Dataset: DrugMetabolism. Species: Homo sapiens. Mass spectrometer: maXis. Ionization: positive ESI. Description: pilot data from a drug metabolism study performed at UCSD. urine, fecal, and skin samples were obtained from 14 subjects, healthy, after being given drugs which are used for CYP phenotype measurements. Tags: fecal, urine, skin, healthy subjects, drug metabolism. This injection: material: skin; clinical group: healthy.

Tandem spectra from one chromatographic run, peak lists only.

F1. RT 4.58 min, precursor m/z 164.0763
105.029;999
106.033;97
164.077;354

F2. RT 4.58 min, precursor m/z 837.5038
87.037;14
89.054;36
133.082;41
146.091;13
166.088;10
175.093;13
177.110;50
178.113;9
199.123;13
210.117;12
221.138;17
232.127;15
247.205;27
265.168;17
291.233;38
292.234;10
335.257;13
365.135;13
495.253;12
804.492;18
804.996;16
805.486;9
833.507;15
834.040;11
834.489;52
835.018;150
835.522;143
837.498;999

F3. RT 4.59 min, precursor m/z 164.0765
105.029;999
106.033;107
164.077;389

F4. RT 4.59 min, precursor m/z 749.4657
85.096;126
87.039;190
89.055;468
102.064;128
121.062;127
124.077;141
127.145;85
131.068;190
133.083;999
146.091;126
155.097;246
165.089;158
166.088;85
175.095;193
177.110;742
190.116;79
199.124;290
221.137;514
243.150;277
247.203;257
265.166;290
291.232;463
335.262;81
686.407;82
738.451;80
746.439;478
746.963;895
747.466;734

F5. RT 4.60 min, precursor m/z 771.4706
85.098;11
87.040;30
89.055;55
131.067;24
133.082;104
144.074;11
146.093;17
155.097;16
165.087;14
166.090;16
175.096;20
177.111;80
199.125;24
210.114;20
221.138;40
243.152;43
247.205;29
265.166;27
291.233;27
317.246;11
335.258;16
397.240;12
427.109;12
738.449;12
768.451;56
768.978;103
769.478;94
771.460;999

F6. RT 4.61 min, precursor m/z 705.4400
89.055;25
133.082;41
177.110;40
199.125;20
221.138;25
243.151;25
291.231;22
365.136;999
366.140;188
702.939;42
703.444;36

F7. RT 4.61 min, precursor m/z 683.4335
87.039;92
89.055;563
102.064;95
121.062;171
124.077;141
127.145;89
133.083;999
146.091;112
155.097;278
165.090;250
168.105;130
175.094;89
177.109;827
199.123;330
221.138;474
243.150;321
247.205;234
255.231;103
265.164;215
291.233;410
292.234;90
309.191;94
365.134;139
366.143;153
680.401;274
680.924;455
681.431;376
681.928;168

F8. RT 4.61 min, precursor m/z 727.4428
85.096;11
87.040;15
89.055;60
121.064;11
124.078;17
131.066;14
133.083;87
146.090;22
155.098;27
166.089;13
175.095;17
177.111;73
188.100;12
199.124;26
210.116;10
221.137;34
243.150;21
247.203;23
255.231;10
265.167;13
291.233;32
292.234;11
309.192;10
335.259;11
724.427;44
724.948;76
725.456;57
727.435;999

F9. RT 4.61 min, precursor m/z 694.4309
85.096;227
89.055;563
127.145;152
133.082;999
144.075;322
166.090;372
177.111;636
188.102;314
210.117;398
221.137;263
232.130;378
247.206;295
254.143;391
255.233;204
276.154;238
291.233;576
298.171;154
311.202;277
311.705;157
333.215;232
355.228;186
407.207;147
451.230;298
495.258;175
691.399;282
691.899;256
692.401;241
694.431;465

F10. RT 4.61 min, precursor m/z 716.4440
87.039;129
89.055;600
131.067;129
133.083;999
144.074;290
166.088;177
177.110;629
188.101;366
210.119;245
221.136;175
232.129;350
247.204;326
254.140;340
276.155;334
289.194;144
291.232;352
311.202;253
333.214;230
335.258;150
355.233;158
377.243;133
407.204;139
451.229;275
712.907;150
713.412;331
713.913;366
714.405;169
716.442;393

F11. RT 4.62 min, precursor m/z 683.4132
85.096;11
87.040;16
89.055;40
124.077;9
131.067;12
133.083;87
146.092;10
155.097;20
165.089;15
168.105;12
175.094;11
177.110;74
199.124;31
210.116;11
221.137;49
243.152;26
247.206;16
255.231;11
265.165;24
291.232;30
335.258;8
650.409;9
672.418;15
672.916;9
680.399;31
680.930;102
681.430;67
683.408;999

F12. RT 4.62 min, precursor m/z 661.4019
85.096;12
87.039;13
89.055;48
102.063;11
121.060;14
124.078;19
127.144;10
131.066;9
133.083;69
146.092;12
155.097;15
165.088;12
166.088;8
177.110;62
188.102;10
199.123;27
221.138;41
243.149;22
247.205;26
255.232;11
265.166;16
291.231;40
365.138;17
650.404;15
658.387;34
658.917;54
659.417;45
661.395;999

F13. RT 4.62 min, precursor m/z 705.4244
89.055;43
117.089;8
121.060;9
124.079;17
131.067;12
133.082;65
144.074;13
146.092;14
155.098;18
165.091;11
166.088;18
175.095;9
177.109;45
178.113;8
199.126;11
221.138;32
232.130;9
243.149;13
247.206;23
265.164;18
291.230;29
365.136;104
366.139;28
694.429;13
702.413;31
702.944;73
703.446;52
705.422;999

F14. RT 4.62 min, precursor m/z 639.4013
85.096;117
87.038;110
89.055;445
102.063;137
121.060;119
124.077;232
131.068;143
133.083;999
146.092;117
155.097;295
165.088;243
166.089;113
175.094;109
177.111;867
199.124;185
209.116;90
221.139;459
243.152;208
247.205;244
265.163;197
273.220;89
291.231;363
309.189;94
335.259;147
628.393;145
636.372;383
636.900;580
637.404;515

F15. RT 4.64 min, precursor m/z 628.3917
85.097;129
89.055;625
127.144;167
133.083;999
144.074;364
166.088;402
177.110;455
188.104;281
210.116;355
221.139;203
232.131;291
247.206;145
254.141;218
255.232;137
276.155;185
289.189;113
291.232;391
311.204;227
333.217;240
377.247;109
407.207;164
451.229;196
495.250;118
565.321;132
625.359;479
625.859;393
626.353;135
628.386;191

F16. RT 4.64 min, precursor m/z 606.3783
85.096;145
89.055;667
133.083;999
144.074;439
165.088;193
166.089;477
177.111;525
188.102;559
210.115;448
221.137;155
232.130;459
247.206;298
254.142;274
276.154;251
291.232;512
298.168;135
311.202;309
333.217;196
355.230;176
363.180;184
407.201;243
451.230;300
495.258;319
543.314;147
603.344;397
603.400;146
603.850;267
604.416;151

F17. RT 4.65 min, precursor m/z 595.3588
85.097;13
89.055;47
121.061;13
124.076;14
127.145;8
133.083;74
147.078;8
155.096;22
165.090;21
166.089;13
168.103;10
177.111;68
199.125;26
209.115;7
210.116;7
221.136;31
243.151;12
247.204;17
265.163;19
291.233;20
292.236;8
309.193;7
584.363;16
584.869;10
592.350;42
592.876;42
593.378;31
595.356;999

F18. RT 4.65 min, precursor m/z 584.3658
85.095;392
89.055;685
127.142;169
131.065;140
133.082;999
134.089;136
144.075;305
166.089;367
177.110;761
188.100;340
210.115;252
221.137;235
232.132;324
247.206;212
254.141;241
291.232;314
311.201;290
311.703;158
407.203;208
415.250;181
451.230;302
495.260;322
521.293;149
539.282;144
580.840;179
581.331;480
581.832;310
582.334;215

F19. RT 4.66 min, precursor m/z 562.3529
85.095;327
89.055;740
133.084;999
144.075;342
147.079;155
165.088;253
166.088;685
177.111;792
188.100;478
210.115;406
221.139;246
232.126;255
247.206;441
254.139;260
267.177;146
276.160;171
291.231;504
311.208;240
407.202;369
451.225;309
452.233;196
495.259;249
496.262;192
499.288;172
543.478;176
559.321;295
559.381;229
559.820;171

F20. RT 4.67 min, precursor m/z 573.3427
87.039;15
89.055;64
121.060;32
124.078;16
133.083;91
134.091;10
144.069;11
155.099;24
165.090;13
166.089;21
177.111;59
188.102;16
199.124;15
209.115;11
210.118;21
221.137;26
243.150;18
247.206;20
265.170;10
292.238;12
451.232;10
570.335;32
570.663;29
570.859;31
571.009;27
571.342;55
571.669;20
573.344;999

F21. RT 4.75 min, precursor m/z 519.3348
133.083;21
177.109;24
517.371;999
519.333;475

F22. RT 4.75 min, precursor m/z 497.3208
85.098;20
87.040;10
89.054;75
99.109;13
111.113;7
124.078;7
131.066;7
133.083;83
146.089;9
155.097;7
169.192;17
177.107;40
195.123;18
199.122;17
221.139;12
222.146;9
239.145;11
254.144;8
265.159;16
327.203;25
395.230;7
486.329;11
494.313;46
494.811;26
495.331;16
495.388;31
495.818;7
497.320;999

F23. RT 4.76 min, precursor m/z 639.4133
80.050;10
89.055;47
102.062;9
124.078;20
133.084;51
146.093;22
155.096;13
168.106;9
177.109;37
188.104;9
221.138;13
232.129;10
283.265;37
284.272;8
337.104;13
341.262;11
365.138;9
415.356;17
443.357;14
461.367;13
553.296;11
561.397;126
562.396;40
635.406;9
636.400;12
636.444;9
637.388;21
639.408;999

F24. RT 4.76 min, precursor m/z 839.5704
133.085;10
283.266;7
835.627;13
836.626;9
837.549;8
839.570;999

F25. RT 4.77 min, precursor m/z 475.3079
89.055;26
133.082;37
177.110;20
473.346;999
475.307;565

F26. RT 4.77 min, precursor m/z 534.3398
80.049;10
89.055;42
99.113;7
133.081;61
144.074;17
146.091;9
169.191;8
175.095;9
177.111;37
188.099;17
199.125;18
210.112;13
213.221;8
221.140;9
232.133;9
243.156;11
254.138;9
292.237;9
294.207;8
489.306;7
497.319;12
523.345;22
531.334;43
531.388;120
531.836;36
532.327;19
532.395;42
534.338;999

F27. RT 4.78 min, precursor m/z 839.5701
89.054;6
133.084;12
168.103;6
177.109;11
199.125;6
283.262;21
284.262;5
835.623;12
836.621;10
839.570;999

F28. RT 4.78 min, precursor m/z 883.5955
133.082;7
177.111;7
283.263;18
284.266;7
879.646;10
880.652;7
883.595;999

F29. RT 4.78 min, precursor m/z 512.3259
85.099;16
89.054;41
111.114;7
124.080;9
131.069;7
133.084;57
136.103;7
144.072;17
166.084;8
177.109;24
178.107;8
187.121;7
188.102;10
210.116;15
221.138;14
257.248;12
276.154;10
315.288;7
327.196;9
328.181;7
491.283;7
495.389;31
498.277;7
501.336;11
509.330;53
509.815;33
510.335;19
512.325;999

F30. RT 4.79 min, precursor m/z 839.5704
89.055;13
133.083;17
166.087;5
177.109;10
221.135;8
283.263;57
284.266;12
835.626;8
839.570;999

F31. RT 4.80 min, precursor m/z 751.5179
133.083;5
751.518;999

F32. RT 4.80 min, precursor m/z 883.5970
133.082;5
283.260;6
879.641;16
880.639;12
883.596;999

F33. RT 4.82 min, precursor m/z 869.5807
102.062;5
131.068;6
133.082;13
161.115;5
199.124;7
206.117;5
210.120;6
212.138;5
232.128;7
283.260;26
381.842;6
395.203;5
795.267;7
796.479;6
797.077;9
865.508;5
865.615;10
866.629;10
867.493;9
869.579;999

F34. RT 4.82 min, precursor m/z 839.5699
133.082;6
283.264;6
835.619;6
836.612;6
837.558;13
839.569;999

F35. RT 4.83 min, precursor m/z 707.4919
283.262;6
707.491;999

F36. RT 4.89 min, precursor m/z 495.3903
85.096;131
87.037;39
89.055;999
90.059;56
99.112;159
113.128;87
117.087;40
127.144;25
133.083;985
134.085;49
169.193;163
177.110;534
178.113;33
195.121;24
213.220;145
221.135;166
239.148;79
257.246;223
258.254;39
265.165;49
283.177;55
301.275;191
302.279;29
327.200;355
328.203;54
407.340;29
451.360;49
495.389;647

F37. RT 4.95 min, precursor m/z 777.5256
133.083;59
177.108;53
283.263;47
284.267;52
311.296;33
355.283;829
356.286;203
357.288;21
389.169;21
445.233;999
446.237;201
447.241;53

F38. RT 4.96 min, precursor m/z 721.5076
89.055;35
124.079;9
133.082;27
146.096;7
166.090;14
177.109;18
188.103;22
190.119;7
199.123;10
210.115;7
221.138;21
232.127;9
239.235;7
243.152;7
254.139;7
283.263;143
284.267;20
309.172;7
351.246;7
356.288;7
421.241;7
718.162;11
718.422;21
718.676;7
718.926;19
719.476;17
719.933;8
721.506;999

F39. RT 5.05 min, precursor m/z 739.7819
89.057;39
117.087;54
133.083;73
144.076;81
146.090;42
166.089;72
177.107;61
188.104;65
221.140;44
232.126;53
254.140;67
283.262;207
284.272;49
311.295;177
312.299;76
736.405;46
736.526;42
736.801;39
736.934;38
737.449;52
737.487;66
737.536;73
737.604;65
737.787;196
737.942;88
738.114;188
738.267;266
739.780;999

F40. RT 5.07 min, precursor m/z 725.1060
80.049;72
89.055;71
133.083;174
144.074;159
155.099;70
166.088;113
177.111;172
188.102;173
210.114;73
254.140;90
265.145;59
283.262;173
284.261;66
311.294;324
312.297;125
716.419;72
721.380;230
721.507;999
722.381;224
722.513;611
722.769;82
722.932;106
723.106;130
723.258;62
723.426;205
723.518;278
723.593;450
725.101;800

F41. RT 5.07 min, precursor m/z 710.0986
87.038;96
89.055;226
102.064;80
117.088;128
124.077;148
133.083;456
144.074;134
146.089;88
166.088;263
168.106;103
177.109;345
188.102;185
210.117;114
232.130;147
254.145;106
283.263;332
311.295;999
312.297;207
365.137;88
367.248;112
707.486;262
707.923;116
708.085;152
708.255;203
708.429;337
708.489;122
708.588;99
710.095;972

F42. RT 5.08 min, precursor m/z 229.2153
83.080;33
85.096;150
87.037;38
89.056;95
97.103;97
99.076;33
101.053;88
103.075;92
107.062;56
109.098;38
111.113;47
112.115;38
117.088;91
118.088;47
123.112;70
125.094;68
131.103;117
131.130;55
135.114;35
143.105;56
149.054;44
168.182;41
173.155;61
191.160;36
201.975;36
209.183;67
210.195;45
229.215;999

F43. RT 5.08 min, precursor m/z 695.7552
87.039;94
89.054;366
117.087;84
124.077;120
133.082;425
144.073;134
146.091;121
155.096;163
166.086;120
168.106;113
177.110;337
188.101;246
210.116;152
221.136;183
232.128;94
254.141;104
283.263;213
311.294;999
312.301;242
692.467;77
692.504;97
693.410;94
693.459;80
693.590;124
693.765;77
694.077;408
694.240;718
695.751;656

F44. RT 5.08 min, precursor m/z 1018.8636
87.040;28
89.053;55
124.076;19
133.082;86
146.091;24
155.096;30
157.083;22
166.088;27
177.111;65
188.099;30
210.117;31
221.133;29
232.131;26
265.146;22
265.158;24
283.265;23
311.294;355
312.299;63
313.300;21
1002.863;28
1007.858;29
1014.540;18
1015.561;26
1016.096;20
1016.603;38
1016.868;21
1017.119;28
1018.859;999

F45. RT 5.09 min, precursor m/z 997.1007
87.039;23
89.055;63
117.085;20
133.083;107
144.070;26
155.097;24
157.084;20
166.088;24
175.092;23
177.110;86
188.104;33
210.117;20
221.136;35
265.167;40
283.262;34
311.295;462
312.296;122
313.295;29
980.605;31
986.090;31
994.364;23
994.608;32
994.869;27
995.099;50
995.358;64
997.096;999

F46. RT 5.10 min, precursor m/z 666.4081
80.049;60
89.055;363
102.062;160
117.087;74
124.077;237
133.083;506
144.073;124
146.091;148
166.087;261
168.104;104
177.110;387
188.101;263
190.118;78
199.123;88
210.116;117
221.139;180
232.129;120
265.160;71
276.154;57
283.264;141
311.294;999
312.298;262
664.070;62
664.223;72
664.453;57
664.725;277
664.890;562
666.404;429

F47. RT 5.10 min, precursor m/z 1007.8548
87.040;29
89.053;96
117.088;40
131.065;28
133.082;121
146.090;44
168.104;30
177.110;62
188.100;55
199.123;32
221.136;62
232.126;36
265.163;58
276.153;31
283.263;46
311.295;452
312.300;219
365.758;33
397.347;39
427.207;61
577.401;40
991.333;48
991.612;41
994.312;32
997.112;30
1005.649;29
1006.148;39
1007.854;999

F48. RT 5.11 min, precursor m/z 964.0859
87.038;22
89.054;112
124.078;27
133.083;142
144.075;33
161.116;21
168.104;29
177.110;132
188.103;25
190.117;23
210.116;25
221.136;76
232.128;24
243.150;36
265.167;42
283.262;22
309.193;24
311.294;567
312.297;133
313.300;22
353.210;24
443.376;22
961.609;49
961.854;23
962.073;21
962.336;112
962.586;195
964.077;999

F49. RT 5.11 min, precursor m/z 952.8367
87.040;43
89.054;135
102.063;35
117.088;44
124.075;51
133.082;310
146.091;36
161.114;36
166.088;70
168.104;74
175.092;50
177.110;171
188.102;65
210.112;45
221.137;144
243.150;60
265.165;44
287.160;40
309.187;32
311.295;999
312.299;204
313.296;56
331.174;32
441.272;29
443.373;34
950.573;75
951.073;42
951.328;117

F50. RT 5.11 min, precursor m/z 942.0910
87.038;45
89.056;173
117.087;46
124.077;79
131.066;26
133.083;292
146.093;47
155.096;46
161.113;28
166.091;35
168.107;32
175.090;39
177.110;219
188.101;42
190.116;32
199.125;48
210.114;36
212.133;39
221.138;87
243.151;33
265.162;68
283.260;43
309.191;47
311.294;999
312.298;234
353.216;39
940.325;55
940.574;97

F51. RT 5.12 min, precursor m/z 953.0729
87.039;30
89.054;92
133.083;143
134.087;23
144.074;45
166.090;49
168.106;36
177.111;125
188.101;47
221.138;41
243.148;32
265.163;38
309.191;29
311.295;477
312.297;114
936.321;24
936.573;37
936.821;28
941.822;24
942.061;31
949.614;22
950.038;24
950.312;28
950.586;45
951.061;22
951.330;99
951.398;25
953.071;999
